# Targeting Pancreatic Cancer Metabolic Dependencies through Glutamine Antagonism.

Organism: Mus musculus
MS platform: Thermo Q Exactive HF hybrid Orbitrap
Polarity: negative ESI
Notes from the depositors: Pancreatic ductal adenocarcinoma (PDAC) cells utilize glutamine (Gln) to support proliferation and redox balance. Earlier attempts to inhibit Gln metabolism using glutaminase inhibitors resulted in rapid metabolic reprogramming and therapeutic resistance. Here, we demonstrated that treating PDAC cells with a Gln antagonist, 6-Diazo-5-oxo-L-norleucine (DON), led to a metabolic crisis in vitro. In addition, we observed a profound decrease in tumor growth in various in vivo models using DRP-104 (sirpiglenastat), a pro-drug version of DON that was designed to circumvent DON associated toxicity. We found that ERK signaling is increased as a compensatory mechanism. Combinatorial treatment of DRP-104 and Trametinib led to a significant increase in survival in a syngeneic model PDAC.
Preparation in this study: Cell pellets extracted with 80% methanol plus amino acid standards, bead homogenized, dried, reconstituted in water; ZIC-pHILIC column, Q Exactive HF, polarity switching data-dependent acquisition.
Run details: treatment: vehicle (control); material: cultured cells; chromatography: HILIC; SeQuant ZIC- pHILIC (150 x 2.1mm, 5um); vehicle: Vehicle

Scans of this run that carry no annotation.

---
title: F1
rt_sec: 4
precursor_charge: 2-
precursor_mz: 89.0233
m_z: [93.7717,89.0234,87.0075,79.4908,78.0667,78.0621,78.0543,78.0488,78.0423,78.0368,78.0341,78.0195,78.0141,78.0045,77.9944,76.5388,71.0126]
relInt: [3,100,4,2,2,2,3,6,6,2,3,7,4,4,4,2,3]

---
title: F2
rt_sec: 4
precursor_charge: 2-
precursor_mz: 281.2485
m_z: [281.2488,212.3596,212.3382,121.9552,121.9423,121.9336,121.9203,121.9043,121.8933,121.8767,95.4669,78.0530,78.0488,78.0414,78.0311,78.0225,78.0168,78.0081]
relInt: [100,2,2,2,5,5,5,4,2,2,2,3,2,5,2,2,5,2]

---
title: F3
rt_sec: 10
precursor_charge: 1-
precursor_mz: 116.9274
m_z: [116.9275,110.9709,99.9248,78.0501,78.0457,78.0376,78.0322,78.0217,78.0113]
relInt: [100,2,53,2,3,3,4,5,2]

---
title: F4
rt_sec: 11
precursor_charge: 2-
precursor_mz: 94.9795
m_z: [110.5259,94.9796,78.0528,78.0456,78.0326,78.0225,76.9690,67.0292]
relInt: [2,58,2,3,4,4,100,3]

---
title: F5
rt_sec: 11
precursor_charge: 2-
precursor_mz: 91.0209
m_z: [93.0003,91.0211,78.0541,78.0417,78.0291,78.0190,78.0093,75.9611,74.9897,59.9662,59.0128]
relInt: [100,15,2,4,2,5,3,4,77,12,5]

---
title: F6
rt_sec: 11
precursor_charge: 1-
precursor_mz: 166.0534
m_z: [166.0536,150.0088,122.0111,121.9682,121.9430,121.9284,121.9177,121.9075,121.8970,121.8779,80.9645,79.9563,78.0564,78.0438,78.0352,78.0303,78.0198,78.0098]
relInt: [100,4,2,3,7,7,4,3,5,3,2,55,3,7,2,7,8,3]

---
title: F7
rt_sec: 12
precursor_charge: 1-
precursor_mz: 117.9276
m_z: [110.8755,110.8665,110.8444,78.0547,78.0468,78.0422,78.0343,78.0288,78.0235,78.0192,78.0083]
relInt: [22,28,24,38,33,98,28,72,19,100,34]

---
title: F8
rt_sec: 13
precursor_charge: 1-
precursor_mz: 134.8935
m_z: [121.9526,121.9428,121.9266,121.9156,121.8933,121.8724,92.0243,78.0735,78.0510,78.0422,78.0368,78.0330,78.0279,78.0174,78.0057,77.9942,77.9824]
relInt: [27,99,64,100,77,38,27,19,43,73,36,26,80,94,47,16,17]

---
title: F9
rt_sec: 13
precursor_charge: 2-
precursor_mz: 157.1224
m_z: [157.1227,128.5986,121.9700,121.9611,121.9419,121.9241,121.9134,121.9006,121.8773,110.2497,110.2418,78.0540,78.0398,78.0306,78.0253,78.0185,78.0141,78.0070]
relInt: [100,3,5,4,12,19,4,16,6,6,4,6,9,13,5,15,5,5]

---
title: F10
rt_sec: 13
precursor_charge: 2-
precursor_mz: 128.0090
m_z: [128.0092,121.9659,121.9487,121.9310,121.9198,121.9108,121.8968,121.8883,110.0496,95.3941,78.0551,78.0462,78.0416,78.0326,78.0271,78.0204,78.0150,78.0081]
relInt: [91,32,60,27,100,25,68,21,30,24,22,27,86,52,31,67,30,30]

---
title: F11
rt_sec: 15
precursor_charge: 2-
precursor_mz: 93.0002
m_z: [110.9864,110.9780,110.9408,95.0035,94.9974,93.0003,78.0543,78.0412,78.0327,78.0214,78.0114,78.0054,76.9866,76.9691,74.9897,65.0387,61.9631,59.9663]
relInt: [9,7,5,6,30,100,8,21,17,17,5,6,23,11,63,6,6,8]

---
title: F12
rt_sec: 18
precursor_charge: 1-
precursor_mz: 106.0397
m_z: [106.0399,81.9099,80.9385,78.0498,78.0416,78.0364,78.0278,78.0177,78.0123,78.0064,77.9955,77.8843]
relInt: [31,18,19,38,86,88,63,100,27,57,22,19]

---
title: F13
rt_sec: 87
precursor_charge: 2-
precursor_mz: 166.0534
m_z: [166.0537,121.9491,121.9379,121.9287,121.9188,121.9048,121.8937,121.8798,110.5366,110.5282,79.9563,78.0499,78.0449,78.0399,78.0300,78.0224,78.0172,78.0050]
relInt: [100,3,4,3,6,2,4,2,2,2,54,2,2,6,4,2,6,2]

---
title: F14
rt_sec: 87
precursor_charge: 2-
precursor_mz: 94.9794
m_z: [110.3467,110.3391,94.9796,78.0501,78.0404,78.0312,78.0254,78.0185,78.0135,78.0062,76.9690]
relInt: [2,3,57,3,8,6,3,7,3,3,100]

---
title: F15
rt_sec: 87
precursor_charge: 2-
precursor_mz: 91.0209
m_z: [109.9853,95.4003,93.0003,91.0213,87.2661,78.0520,78.0429,78.0333,78.0275,78.0207,78.0155,78.0118,78.0082,77.9961,75.9613,74.9897,60.7202,59.9662]
relInt: [3,3,100,10,2,6,9,6,8,6,4,3,4,3,7,83,2,15]

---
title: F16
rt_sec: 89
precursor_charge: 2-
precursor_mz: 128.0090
m_z: [128.0094,121.9461,121.9358,121.9233,121.9121,121.8941,121.8763,110.3440,110.3349,78.0498,78.0450,78.0377,78.0331,78.0258,78.0168,78.0071,77.9886,77.9832]
relInt: [100,54,32,77,37,81,24,29,25,28,34,55,67,33,81,22,23,23]

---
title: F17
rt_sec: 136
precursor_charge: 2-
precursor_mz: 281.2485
m_z: [281.2487,182.2286,128.5811,121.9637,121.9534,121.9321,121.9226,121.9127,121.8978,121.8867,121.8711,110.2414,78.0484,78.0378,78.0316,78.0275,78.0147,78.0012]
relInt: [100,2,1,2,2,4,1,4,3,1,2,2,2,4,3,3,4,2]

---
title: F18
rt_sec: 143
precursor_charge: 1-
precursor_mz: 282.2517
m_z: [282.2522,121.9564,121.9436,121.9331,121.9211,121.9106,121.8925,121.8763,110.9723,110.9634,78.0491,78.0422,78.0379,78.0317,78.0262,78.0172,78.0117,78.0036]
relInt: [100,2,2,5,1,3,5,1,2,1,1,1,3,2,3,1,3,2]

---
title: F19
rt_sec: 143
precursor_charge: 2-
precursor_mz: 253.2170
m_z: [253.2172,211.4955,128.6140,121.9655,121.9563,121.9399,121.9154,121.8953,121.8755,110.2695,110.2617,87.2659,78.0509,78.0387,78.0304,78.0253,78.0147,78.0048]
relInt: [100,9,3,3,2,11,11,10,3,4,3,2,5,10,3,4,8,4]

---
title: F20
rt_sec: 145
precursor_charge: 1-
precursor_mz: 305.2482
m_z: [305.2490,212.8848,121.9604,121.9478,121.9371,121.9133,121.8954,121.8761,110.9623,110.9533,79.9561,78.0520,78.0455,78.0402,78.0279,78.0183,78.0128,78.0038]
relInt: [100,7,6,5,13,10,15,4,4,3,4,5,3,12,10,8,6,5]

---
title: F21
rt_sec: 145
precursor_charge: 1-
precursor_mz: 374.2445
m_z: [374.2451,232.1093,211.9724,121.9581,121.9447,121.9339,121.9201,121.9010,121.8899,121.8716,78.0528,78.0475,78.0407,78.0277,78.0184,78.0128,78.0032,77.9930]
relInt: [100,5,3,1,2,1,4,2,2,2,1,2,3,2,2,1,1,1]

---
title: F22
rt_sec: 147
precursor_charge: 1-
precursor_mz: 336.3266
m_z: [336.3282,121.9623,121.9443,121.9264,121.9139,121.9055,121.9001,121.8898,121.8752,121.8668,81.9057,78.0396,78.0304,78.0242,78.0172,78.0123,78.0048,78.0003]
relInt: [100,6,12,15,19,4,10,9,7,4,4,19,15,8,18,8,8,4]

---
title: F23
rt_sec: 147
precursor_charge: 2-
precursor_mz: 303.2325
m_z: [303.2330,259.2444,212.0218,128.3064,121.9641,121.9403,121.9245,121.9132,121.8927,121.8733,109.9983,78.0527,78.0475,78.0390,78.0315,78.0265,78.0165,78.0058]
relInt: [100,9,12,5,6,20,9,13,14,7,8,6,5,17,6,12,18,9]

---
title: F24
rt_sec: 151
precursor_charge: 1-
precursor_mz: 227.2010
m_z: [227.2015,183.2314,121.9616,121.9391,121.9303,121.9170,121.8975,121.8869,121.8696,78.0512,78.0468,78.0399,78.0348,78.0271,78.0185,78.0130,78.0041,77.9793]
relInt: [100,2,4,10,5,12,9,4,3,3,3,8,3,9,4,5,3,2]

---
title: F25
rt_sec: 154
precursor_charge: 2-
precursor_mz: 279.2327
m_z: [279.2331,212.4324,121.9632,121.9442,121.9330,121.9237,121.9115,121.8956,121.8856,121.8694,78.0505,78.0409,78.0349,78.0303,78.0237,78.0147,78.0105,78.0023]
relInt: [100,6,3,5,4,7,5,8,4,3,3,5,3,6,4,8,4,4]

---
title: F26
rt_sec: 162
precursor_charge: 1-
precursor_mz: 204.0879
m_z: [204.0883,183.2266,183.2072,134.9453,121.9614,121.9386,121.9164,121.8904,121.8735,78.0503,78.0458,78.0395,78.0280,78.0147,78.0050,78.0002,76.9513,63.9315]
relInt: [100,2,2,2,4,10,12,7,3,4,2,9,6,8,3,2,9,2]

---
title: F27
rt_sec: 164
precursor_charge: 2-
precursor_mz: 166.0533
m_z: [166.0536,121.9445,121.9259,121.9148,121.9021,121.8915,121.8864,111.0303,111.0205,79.9563,78.0451,78.0402,78.0300,78.0249,78.0227,78.0174,78.0105,78.0059]
relInt: [100,7,9,8,5,3,3,3,2,50,4,8,8,2,3,8,3,3]

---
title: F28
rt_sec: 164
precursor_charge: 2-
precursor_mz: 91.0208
m_z: [93.7670,93.0003,91.0206,78.0732,78.0530,78.0393,78.0298,78.0246,78.0178,78.0058,77.9937,75.9610,74.9897,59.9661,54.1797]
relInt: [3,100,9,2,3,12,7,4,11,4,3,6,76,14,2]

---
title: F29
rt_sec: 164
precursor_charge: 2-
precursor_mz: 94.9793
m_z: [110.4370,110.4283,94.9795,78.0515,78.0472,78.0425,78.0376,78.0284,78.0236,78.0169,78.0109,78.0046,77.9982,77.9928,76.9690]
relInt: [3,3,57,3,2,2,8,2,3,5,3,3,2,2,100]

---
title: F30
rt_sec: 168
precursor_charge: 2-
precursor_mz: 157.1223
m_z: [157.1227,121.9664,121.9507,121.9397,121.9318,121.9224,121.9007,121.8780,110.9171,110.9088,78.0497,78.0466,78.0411,78.0323,78.0271,78.0208,78.0157,78.0049]
relInt: [100,5,6,10,6,11,13,5,5,4,6,6,9,9,7,4,7,4]

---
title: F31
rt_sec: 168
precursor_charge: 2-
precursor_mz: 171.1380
m_z: [182.5829,171.1385,128.8306,121.9643,121.9468,121.9364,121.9277,121.9179,121.8950,121.8729,110.4509,78.0530,78.0437,78.0386,78.0295,78.0169,78.0062,77.9940]
relInt: [5,100,4,7,7,8,6,19,16,4,5,6,5,15,11,15,6,4]

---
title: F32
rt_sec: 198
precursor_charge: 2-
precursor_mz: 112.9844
m_z: [121.9416,121.9301,121.9084,121.8920,112.9844,78.0331,78.0135,68.9947]
relInt: [3,4,3,5,5,4,4,100]

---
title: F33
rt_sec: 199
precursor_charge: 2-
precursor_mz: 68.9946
m_z: [78.0472,78.0424,78.0366,78.0320,78.0258,78.0180,78.0120,78.0078,78.0032,77.9990,77.9860,77.9812,73.8881,68.9947,50.2748]
relInt: [3,2,8,3,8,3,5,3,2,3,2,2,2,100,2]

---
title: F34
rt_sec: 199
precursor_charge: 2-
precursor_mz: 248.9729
m_z: [248.9733,213.0468,182.0515,131.4007,128.4551,121.9573,121.9342,121.9214,121.9103,121.8930,110.1293,95.4640,78.0486,78.0370,78.0247,78.0155,77.9997,73.7215]
relInt: [100,6,2,2,3,3,11,5,10,13,4,2,5,12,9,10,2,2]

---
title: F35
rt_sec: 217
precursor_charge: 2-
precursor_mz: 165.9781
m_z: [165.9784,134.0060,121.9585,121.9356,121.9262,121.9137,121.8950,110.2987,102.0338,80.9639,79.9563,78.0492,78.0380,78.0262,78.0170,78.0114,78.0023,57.9745]
relInt: [100,22,1,3,1,3,2,1,2,2,36,1,2,2,1,2,1,10]

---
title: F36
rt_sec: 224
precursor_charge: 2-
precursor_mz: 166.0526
m_z: [166.0537,134.0063,121.9405,121.9294,121.9165,121.8978,121.8866,121.8689,110.7008,79.9562,78.0493,78.0379,78.0327,78.0252,78.0161,78.0105,78.0014,57.9746]
relInt: [100,57,28,14,48,22,17,12,11,52,12,37,11,33,26,13,13,26]

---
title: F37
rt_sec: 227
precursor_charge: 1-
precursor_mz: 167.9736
m_z: [167.9741,136.0019,134.0061,121.9406,121.9290,121.9107,121.8969,121.8855,102.0339,81.9518,78.0471,78.0376,78.0314,78.0223,78.0150,78.0027,59.9704,57.9746]
relInt: [100,10,10,1,1,2,1,1,2,1,1,1,1,1,1,1,6,5]

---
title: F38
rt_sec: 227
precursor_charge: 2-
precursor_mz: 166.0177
m_z: [134.0061,121.9570,121.9376,121.9194,121.9075,121.8935,121.8694,102.0340,79.9564,78.0454,78.0360,78.0256,78.0133,57.9746]
relInt: [100,3,7,7,3,7,3,11,12,3,7,6,7,47]

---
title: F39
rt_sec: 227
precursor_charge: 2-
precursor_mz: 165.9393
m_z: [134.0314,134.0061,121.9368,121.9197,121.9087,121.8963,102.0338,79.9563,78.0475,78.0386,78.0235,78.0110,63.9435,57.9746]
relInt: [2,100,5,3,4,3,8,11,3,4,4,4,3,45]

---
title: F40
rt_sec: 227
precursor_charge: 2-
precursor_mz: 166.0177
m_z: [134.0061,121.9370,121.9254,121.9080,121.8853,102.0338,79.9563,78.0354,78.0295,78.0142,63.9435,57.9746]
relInt: [100,3,4,3,3,10,11,3,3,3,2,51]

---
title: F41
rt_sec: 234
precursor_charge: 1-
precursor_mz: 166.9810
m_z: [166.9814,135.0096,134.0060,121.9563,121.9373,121.9260,121.9167,121.8911,103.0370,79.9563,78.0473,78.0420,78.0375,78.0319,78.0142,78.0012,58.9778,57.9746]
relInt: [100,19,2,2,3,1,3,4,2,3,2,1,2,2,3,2,1,9]

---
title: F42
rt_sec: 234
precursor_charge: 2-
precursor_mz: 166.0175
m_z: [134.0061,121.9385,121.9276,121.9186,121.9142,121.9033,121.8846,110.1631,102.0340,79.9563,78.0447,78.0324,78.0284,78.0201,78.0104,78.0006,63.9435,57.9746]
relInt: [100,4,3,4,7,3,5,3,10,15,3,5,4,3,6,3,3,47]

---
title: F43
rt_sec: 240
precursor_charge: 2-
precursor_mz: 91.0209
m_z: [104.9340,93.0003,91.0209,78.0464,78.0354,78.0240,78.0155,78.0100,78.0016,77.9870,77.9780,77.9685,77.8499,75.9611,74.9897,74.0702,59.9662,58.6505]
relInt: [2,100,10,7,14,11,5,8,5,3,3,3,3,7,81,3,16,2]

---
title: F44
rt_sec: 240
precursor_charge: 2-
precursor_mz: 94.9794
m_z: [110.2312,110.2233,94.9796,78.0494,78.0391,78.0336,78.0281,78.0219,78.0134,76.9690]
relInt: [3,2,58,3,4,4,4,4,7,100]

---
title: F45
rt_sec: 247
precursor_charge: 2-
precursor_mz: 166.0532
m_z: [166.0536,134.0064,121.9536,121.9397,121.9290,121.9133,121.8945,121.8838,79.9563,78.0456,78.0385,78.0330,78.0257,78.0205,78.0155,78.0098,78.0005,57.9745]
relInt: [100,7,3,4,2,9,6,2,50,4,2,4,4,2,4,4,2,2]

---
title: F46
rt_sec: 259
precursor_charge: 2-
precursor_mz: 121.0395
m_z: [134.6437,128.5994,110.2534,83.7297,79.9561,78.0461,78.0393,78.0340,78.0311,78.0274,78.0218,78.0125,78.0033,65.2065,57.0048,52.1892]
relInt: [18,21,29,18,24,56,48,81,41,25,58,100,43,17,18,15]

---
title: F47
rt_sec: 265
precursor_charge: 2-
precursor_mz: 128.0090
m_z: [121.9297,121.9114,121.8956,121.8849,121.8708,121.8449,110.2837,110.2431,95.5583,78.0471,78.0413,78.0372,78.0315,78.0268,78.0217,78.0144,78.0089,78.0017]
relInt: [72,100,23,52,23,17,17,22,20,33,19,31,47,26,47,45,35,29]

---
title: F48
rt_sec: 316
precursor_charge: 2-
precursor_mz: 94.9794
m_z: [110.2260,110.2174,94.9796,78.0457,78.0400,78.0349,78.0242,78.0168,78.0116,77.9991,76.9690]
relInt: [2,2,57,2,2,7,5,3,7,2,100]

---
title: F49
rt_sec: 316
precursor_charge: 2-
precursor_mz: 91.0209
m_z: [109.8480,95.2179,93.7679,93.0004,91.0209,78.0501,78.0404,78.0349,78.0305,78.0236,78.0163,78.0032,77.9987,77.9808,75.9611,74.9897,59.9662,57.8963]
relInt: [5,3,3,100,11,7,9,7,12,8,13,6,3,3,9,79,11,3]

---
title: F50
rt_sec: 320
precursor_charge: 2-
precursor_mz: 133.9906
m_z: [133.9906,121.9541,121.9454,121.9381,121.9287,121.9111,121.8916,121.8812,121.8696,80.9641,79.9559,78.0458,78.0410,78.0327,78.0244,78.0139,78.0082,78.0026]
relInt: [21,8,11,6,12,23,19,7,7,100,8,9,13,9,11,16,8,8]

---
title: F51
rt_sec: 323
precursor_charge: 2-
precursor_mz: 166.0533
m_z: [166.0536,121.9613,121.9411,121.9288,121.9198,121.9091,121.8923,121.8675,110.1905,80.9643,79.9563,78.0471,78.0358,78.0299,78.0254,78.0170,78.0114,78.0037]
relInt: [100,2,4,4,4,4,7,2,2,3,54,2,7,2,6,3,4,3]

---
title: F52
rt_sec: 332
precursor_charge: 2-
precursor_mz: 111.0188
m_z: [121.9576,121.9480,121.9377,121.9188,121.8930,121.8701,111.0187,103.1701,93.7662,78.0513,78.0472,78.0424,78.0374,78.0272,78.0143,78.0024,70.9833,53.1704]
relInt: [14,11,65,66,66,20,100,13,14,13,16,20,62,45,63,32,11,11]

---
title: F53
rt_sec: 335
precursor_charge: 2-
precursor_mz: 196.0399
m_z: [214.5571,214.5380,196.0418,121.9633,121.9421,121.9195,121.9090,121.8914,121.8749,117.0587,110.2120,110.2038,95.5436,78.0503,78.0391,78.0277,78.0133,78.0049]
relInt: [8,9,11,10,29,35,13,34,15,100,11,8,8,18,36,25,32,19]

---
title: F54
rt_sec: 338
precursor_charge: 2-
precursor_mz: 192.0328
m_z: [214.6909,128.5990,121.9389,121.9274,121.9187,121.9079,121.9017,121.8928,121.8682,114.0550,110.2486,78.0463,78.0404,78.0366,78.0254,78.0177,78.0122,78.0048]
relInt: [22,15,52,19,47,20,13,57,14,100,16,20,13,53,41,22,45,20]

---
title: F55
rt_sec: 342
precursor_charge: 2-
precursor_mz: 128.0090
m_z: [128.0089,121.9574,121.9475,121.9395,121.9295,121.9126,121.8908,121.8669,110.1117,110.1024,110.0943,78.0483,78.0433,78.0350,78.0297,78.0257,78.0140,78.0024]
relInt: [37,26,21,26,50,100,72,22,17,22,17,18,35,59,23,56,59,28]

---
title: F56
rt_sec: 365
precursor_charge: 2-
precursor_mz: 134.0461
m_z: [134.0463,128.3063,121.9439,121.9338,121.9243,121.9124,121.8968,121.8861,121.8705,109.9972,107.0354,92.0239,78.0407,78.0353,78.0299,78.0243,78.0165,78.0031]
relInt: [100,5,6,11,9,18,13,7,6,6,36,8,6,13,5,11,11,6]

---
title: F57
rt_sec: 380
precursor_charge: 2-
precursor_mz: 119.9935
m_z: [128.4897,121.9574,121.9399,121.9294,121.9217,121.9115,121.8898,121.8668,119.9938,78.0487,78.0402,78.0344,78.0253,78.0201,78.0137,78.0016,76.9511,63.9612]
relInt: [8,11,13,12,13,27,28,9,100,9,14,26,15,9,24,10,15,8]

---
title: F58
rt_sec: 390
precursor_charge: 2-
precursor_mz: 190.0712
m_z: [190.0714,146.0450,128.5391,121.9576,121.9353,121.9121,121.8948,121.8675,110.2006,102.0549,87.4703,78.0450,78.0387,78.0331,78.0270,78.0216,78.0125,78.0038]
relInt: [13,100,11,13,34,38,27,12,10,34,9,10,9,19,18,12,28,12]

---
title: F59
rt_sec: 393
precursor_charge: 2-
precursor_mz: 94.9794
m_z: [110.4306,94.9796,78.0480,78.0395,78.0339,78.0299,78.0241,78.0121,76.9690]
relInt: [2,57,2,3,2,4,5,5,100]

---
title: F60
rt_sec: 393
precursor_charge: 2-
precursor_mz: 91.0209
m_z: [95.3831,93.0003,91.0209,78.0499,78.0408,78.0363,78.0269,78.0149,78.0032,77.9910,75.9612,74.9897,59.9662,58.2225]
relInt: [2,100,10,5,5,14,9,15,8,3,5,77,13,3]

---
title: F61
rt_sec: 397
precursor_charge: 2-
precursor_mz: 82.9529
m_z: [95.7067,82.9531,78.0481,78.0434,78.0379,78.0276,78.0217,78.0137,78.0098,78.0013,77.9925,66.9581]
relInt: [1,100,1,1,3,2,1,3,1,1,1,9]

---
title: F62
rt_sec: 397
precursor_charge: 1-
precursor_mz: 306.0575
m_z: [212.0103,181.9575,140.8150,121.9573,121.9342,121.9118,121.8950,121.8839,121.8665,110.0801,110.0709,78.0473,78.0362,78.0245,78.0150,78.0097,78.0012,61.9873]
relInt: [56,17,16,28,92,98,42,34,37,16,25,33,81,56,22,39,38,100]

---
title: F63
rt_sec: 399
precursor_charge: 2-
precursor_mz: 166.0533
m_z: [166.0537,128.6621,121.9558,121.9395,121.9286,121.9120,121.8909,121.8692,110.3115,80.9638,79.9563,78.0453,78.0372,78.0312,78.0230,78.0115,78.0008,77.9887]
relInt: [100,2,2,2,4,8,7,2,2,2,55,3,4,3,4,6,3,2]

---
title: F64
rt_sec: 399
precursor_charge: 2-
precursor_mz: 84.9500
m_z: [96.7098,93.7626,84.9501,78.0498,78.0402,78.0346,78.0300,78.0243,78.0196,78.0171,78.0113,78.0037,77.9997,77.9910,73.8133,68.9553,50.3492]
relInt: [1,2,100,2,2,7,2,6,1,2,5,2,2,2,1,8,1]

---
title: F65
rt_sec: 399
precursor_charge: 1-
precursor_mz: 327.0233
m_z: [181.8244,121.9547,121.9413,121.9302,121.9178,121.9064,121.8883,121.8699,109.9939,82.9531,78.0485,78.0439,78.0363,78.0321,78.0249,78.0157,78.0102,78.0011]
relInt: [13,13,27,19,56,28,40,14,26,100,14,15,48,21,43,32,14,23]

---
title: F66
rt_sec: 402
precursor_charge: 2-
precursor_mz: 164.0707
m_z: [164.0710,147.0443,121.9615,121.9404,121.9295,121.9176,121.8990,121.8893,78.0452,78.0392,78.0335,78.0273,78.0224,78.0133,78.0043,77.9996,77.9899,72.0081]
relInt: [63,100,9,19,9,19,8,25,9,10,19,8,10,25,9,7,7,29]

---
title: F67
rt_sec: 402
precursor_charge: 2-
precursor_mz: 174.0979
m_z: [181.9378,174.0982,156.0745,128.3730,121.9511,121.9333,121.9203,121.9107,121.8862,121.8620,110.0621,78.0425,78.0331,78.0229,78.0149,78.0094,78.0023,75.0117]
relInt: [7,84,100,8,9,32,10,33,29,8,12,11,27,18,11,23,11,26]

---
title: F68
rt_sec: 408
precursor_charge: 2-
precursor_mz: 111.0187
m_z: [121.9543,121.9418,121.9313,121.9195,121.9085,121.8905,121.8753,121.8650,111.0190,78.0487,78.0424,78.0380,78.0325,78.0264,78.0209,78.0171,78.0127,78.0033]
relInt: [3,6,12,6,13,15,4,5,100,5,5,7,6,9,5,4,15,4]

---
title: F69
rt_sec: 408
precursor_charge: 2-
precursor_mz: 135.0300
m_z: [135.0303,121.9552,121.9427,121.9334,121.9197,121.9112,121.8940,121.8833,92.0244,78.0411,78.0365,78.0311,78.0290,78.0250,78.0198,78.0117,77.9967,65.0135]
relInt: [82,6,5,16,6,20,9,9,100,8,10,6,8,8,5,13,6,13]

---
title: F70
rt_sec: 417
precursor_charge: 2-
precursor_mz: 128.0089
m_z: [128.0093,122.0206,121.9597,121.9365,121.9278,121.9118,121.8920,121.8736,110.3231,110.3074,95.6304,95.6235,78.0477,78.0353,78.0282,78.0230,78.0138,78.0035]
relInt: [100,16,23,89,16,96,86,24,27,17,20,16,44,76,29,38,81,34]

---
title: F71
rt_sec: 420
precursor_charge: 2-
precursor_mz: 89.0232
m_z: [95.6065,95.5983,94.2930,93.7664,89.0234,78.0491,78.0409,78.0356,78.0318,78.0269,78.0165,78.0111,78.0056,78.0008,74.3339,59.0123,58.9562,56.3110]
relInt: [5,4,4,5,100,11,8,11,4,20,21,6,9,7,4,4,4,4]

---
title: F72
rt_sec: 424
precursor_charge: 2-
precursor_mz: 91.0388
m_z: [104.6363,95.6066,93.0003,78.0493,78.0417,78.0364,78.0294,78.0241,78.0135,78.0032,75.9611,74.9897,59.9663,59.0128,58.3333,57.6804,54.1778,53.9480]
relInt: [3,3,100,4,3,14,6,11,14,4,5,71,14,21,2,2,2,2]

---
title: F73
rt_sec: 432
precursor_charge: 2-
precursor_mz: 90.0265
m_z: [108.4737,94.7827,90.0267,78.0559,78.0472,78.0429,78.0391,78.0341,78.0262,78.0216,78.0157,78.0104,78.0060,78.0000,77.9955,77.9844,72.6501]
relInt: [24,20,100,32,30,49,70,87,92,25,71,48,48,27,46,24,20]

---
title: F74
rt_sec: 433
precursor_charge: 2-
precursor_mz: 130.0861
m_z: [130.0865,128.4551,128.4453,121.9588,121.9441,121.9351,121.9207,121.9123,121.8925,110.1262,78.0478,78.0409,78.0354,78.0284,78.0238,78.0142,77.9994,77.9894]
relInt: [100,11,10,13,9,36,9,40,33,14,12,12,31,15,23,27,11,9]
